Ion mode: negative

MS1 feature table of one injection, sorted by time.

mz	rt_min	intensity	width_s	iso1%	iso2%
154.950	14.32	6.1e0	5	-	-
485.282	14.33	3.0e1	8	-	-
137.010	14.33	2.2e1	12	-	-
216.857	14.33	2.2e1	5	-	-
145.926	14.34	1.2e1	5	-	-
199.851	14.37	4.6e1	6	-	-
113.929	14.37	2.1e1	20	-	-
216.853	14.37	2.0e1	7	-	-
741.484	14.38	1.2e1	7	-	-
681.447	14.38	3.7e1	19	-	-
125.931	14.38	3.6e1	19	-	-
136.894	14.38	1.4e1	8	-	-
274.792	14.39	1.2e1	6	-	-
293.184	14.39	9.9e0	4	-	-
114.935	14.40	2.6e1	3	-	-
743.472	14.41	3.2e1	8	-	-
200.861	14.41	2.7e1	4	-	-
146.931	14.41	1.7e1	6	-	-
172.869	14.41	1.0e1	3	-	-
142.944	14.41	1.0e1	5	-	-
128.935	14.42	7.1e0	4	-	-
697.498	14.43	2.0e1	7	-	-
183.019	14.43	1.0e1	4	-	-
126.930	14.43	8.1e0	4	-	-
685.474	14.45	3.0e1	5	-	-
707.452	14.45	2.7e1	4	-	-
134.895	14.45	2.0e1	9	-	-
815.491	14.46	2.2e1	6	-	-
145.923	14.46	8.8e0	5	-	-
127.935	14.46	8.1e0	6	-	-
707.472	14.49	2.7e1	3	-	-
114.938	14.49	2.6e1	7	-	-
710.476	14.49	2.5e1	7	-	-
713.184	14.49	1.5e1	4	-	-
136.893	14.49	1.2e1	5	-	-
329.122	14.50	1.3e1	6	-	-
141.927	14.50	1.2e1	5	-	-
272.796	14.50	9.1e0	5	-	-
199.853	14.51	4.6e1	12	-	-
216.855	14.51	2.4e1	6	-	-
325.187	14.52	2.6e1	5	-	-
683.464	14.52	2.4e1	8	58	-
815.478	14.52	2.2e1	5	-	-
681.442	14.53	3.7e1	4	-	-
485.278	14.53	3.3e1	5	-	-
113.927	14.53	2.3e1	4	-	-
199.850	14.56	4.1e1	5	-	-
447.255	14.57	1.7e1	4	-	-
685.487	14.58	3.0e1	9	-	-
965.793	14.58	1.5e1	4	-	-
128.927	14.58	1.0e1	5	-	-
118.930	14.59	1.8e1	4	-	-
713.166	14.59	1.4e1	4	-	-
145.925	14.59	1.1e1	13	-	-
134.895	14.60	2.0e1	4	-	-
174.868	14.61	2.5e1	6	-	-
112.987	14.61	2.4e1	19	-	-
137.008	14.61	2.1e1	11	-	-
102.939	14.63	2.2e1	9	-	-
145.932	14.63	1.6e1	3	-	-
113.926	14.64	1.9e1	7	-	-
325.185	14.65	2.8e1	8	-	-
128.930	14.65	9.1e0	5	-	-
136.897	14.66	1.1e1	7	-	-
117.930	14.67	4.7e1	8	-	-
683.464	14.67	2.7e1	2	-	-
817.481	14.67	1.6e1	4	-	-
711.503	14.67	1.5e1	3	-	-
171.881	14.67	8.9e0	4	-	-
409.247	14.68	3.2e1	9	-	-
127.931	14.68	7.8e0	6	-	-
681.453	14.69	3.9e1	8	57	-
274.790	14.69	1.6e1	5	-	-
172.871	14.70	1.1e1	4	-	-
102.932	14.71	1.8e1	5	-	-
128.934	14.71	1.0e1	4	-	-
681.297	14.72	5.2e1	4	-	-
743.492	14.72	3.1e1	6	-	-
134.895	14.72	2.4e1	3	-	-
831.516	14.72	1.1e1	5	-	-
833.491	14.72	1.0e1	5	-	-
293.180	14.72	9.1e0	3	-	-
637.149	14.73	7.1e0	4	-	-
199.851	14.74	4.3e1	3	-	-
174.866	14.74	3.0e1	9	-	-
172.865	14.74	1.4e1	14	-	-
686.465	14.75	1.4e1	8	-	-
102.950	14.75	8.7e0	4	-	-
136.897	14.76	1.1e1	4	-	-
184.866	14.77	1.2e1	7	-	-
707.469	14.77	3.6e1	6	-	-
965.813	14.77	2.0e1	4	-	-
529.729	14.77	9.1e0	5	-	-
713.161	14.78	1.9e1	5	-	-
710.476	14.79	2.5e1	4	-	-
102.935	14.80	2.2e1	9	-	-
684.515	14.80	1.7e1	5	-	-
743.481	14.81	3.5e1	5	-	-
290.781	14.81	6.1e0	5	-	-
112.987	14.82	3.0e1	12	-	-
201.857	14.82	1.2e1	4	-	-
137.010	14.83	1.9e1	7	-	-
457.793	14.83	1.0e1	6	-	-
1120.881	14.84	1.1e1	5	-	-
129.933	14.86	7.9e0	4	-	-
681.442	14.87	4.8e1	10	-	-
184.865	14.88	2.0e1	5	-	-
127.928	14.88	1.2e1	7	-	-
485.282	14.88	3.0e1	7	-	-
965.791	14.88	2.4e1	11	-	-
713.177	14.88	2.1e1	4	-	-
925.246	14.88	1.8e1	5	-	-
641.391	14.88	1.1e1	6	-	-
123.903	14.88	1.0e1	6	-	-
216.853	14.91	2.1e1	3	-	-
192.929	14.91	8.1e0	7	-	-
176.867	14.93	1.5e1	5	-	-
457.788	14.93	9.0e0	5	-	-
134.898	14.93	3.1e1	13	-	-
118.935	14.93	2.2e1	6	-	-
731.451	14.93	1.0e1	6	-	-
104.931	14.93	8.8e0	8	-	-
216.860	14.95	2.5e1	4	-	-
198.870	14.95	1.2e1	4	-	-
102.938	14.96	3.2e1	7	-	-
713.175	14.98	2.6e1	6	-	-
134.895	14.98	2.3e1	7	-	-
190.859	14.98	1.8e1	4	-	-
299.777	14.98	1.0e1	3	-	-
213.867	14.98	9.1e0	5	-	-
125.931	14.99	5.3e1	34	-	-
682.461	14.99	3.0e1	7	-	-
283.790	14.99	1.3e1	5	-	-
708.484	15.00	1.9e1	4	-	-
145.927	15.00	1.6e1	17	-	-
698.496	15.00	1.4e1	5	-	-
710.500	15.01	2.7e1	8	-	-
174.865	15.02	3.3e1	17	-	-
485.292	15.03	3.4e1	6	-	-
697.501	15.03	2.3e1	3	-	-
127.931	15.03	1.1e1	3	-	-
113.929	15.04	3.2e1	10	-	-
201.856	15.04	2.5e1	5	-	-
192.927	15.05	7.1e0	5	-	-
707.469	15.06	4.9e1	6	-	-
685.474	15.06	3.7e1	11	-	-
686.490	15.06	1.7e1	2	-	-
216.856	15.07	5.2e1	5	-	-
966.801	15.08	2.3e1	5	-	-
102.941	15.08	2.2e1	3	-	-
183.860	15.08	1.4e1	6	-	-
392.707	15.08	1.0e1	4	-	-
114.940	15.09	4.7e1	5	-	-
274.792	15.09	4.0e1	17	-	-
805.618	15.10	2.0e1	10	-	-
134.898	15.10	2.9e1	26	-	-
197.860	15.10	2.0e1	8	-	-
982.387	15.11	9.2e0	6	-	-
965.791	15.12	3.3e1	4	-	-
276.792	15.12	2.6e1	4	-	-
174.868	15.13	4.1e1	16	-	-
141.928	15.13	1.4e1	13	-	-
125.929	15.14	4.9e1	7	-	-
201.860	15.14	3.4e1	11	-	-
374.708	15.14	2.1e1	4	-	-
189.854	15.14	1.7e1	7	-	-
283.779	15.14	1.6e1	9	-	-
743.495	15.15	3.2e1	6	-	-
1119.835	15.15	2.1e1	5	-	-
707.475	15.15	5.1e1	9	-	-
134.894	15.15	2.6e1	4	-	-
705.452	15.15	1.7e1	6	-	-
682.450	15.16	2.9e1	6	-	-
102.939	15.16	2.6e1	4	-	-
817.492	15.16	1.9e1	5	-	-
198.866	15.17	1.4e1	4	-	-
451.326	15.18	2.6e1	7	-	-
485.280	15.19	2.8e1	6	-	-
697.465	15.19	2.1e1	3	-	-
686.497	15.21	2.2e1	5	-	-
818.552	15.21	8.1e0	5	-	-
795.542	15.22	1.6e1	4	-	-
136.895	15.22	1.5e1	10	-	-
102.936	15.23	2.7e1	13	-	-
966.799	15.24	3.9e1	8	-	-
118.930	15.24	3.3e1	18	-	-
290.789	15.24	2.4e1	6	-	-
197.862	15.24	1.8e1	2	-	-
926.225	15.24	1.7e1	6	-	-
190.865	15.24	1.3e1	5	-	-
476.199	15.24	1.0e1	4	-	-
714.185	15.25	1.6e1	3	-	-
176.861	15.26	1.5e1	4	-	-
284.785	15.26	1.2e1	4	-	-
965.772	15.26	4.0e1	5	-	-
276.790	15.28	2.4e1	9	-	-
190.862	15.29	1.2e1	3	-	-
217.859	15.30	1.7e1	6	-	-
189.852	15.30	1.1e1	5	-	-
707.454	15.31	3.8e1	4	-	-
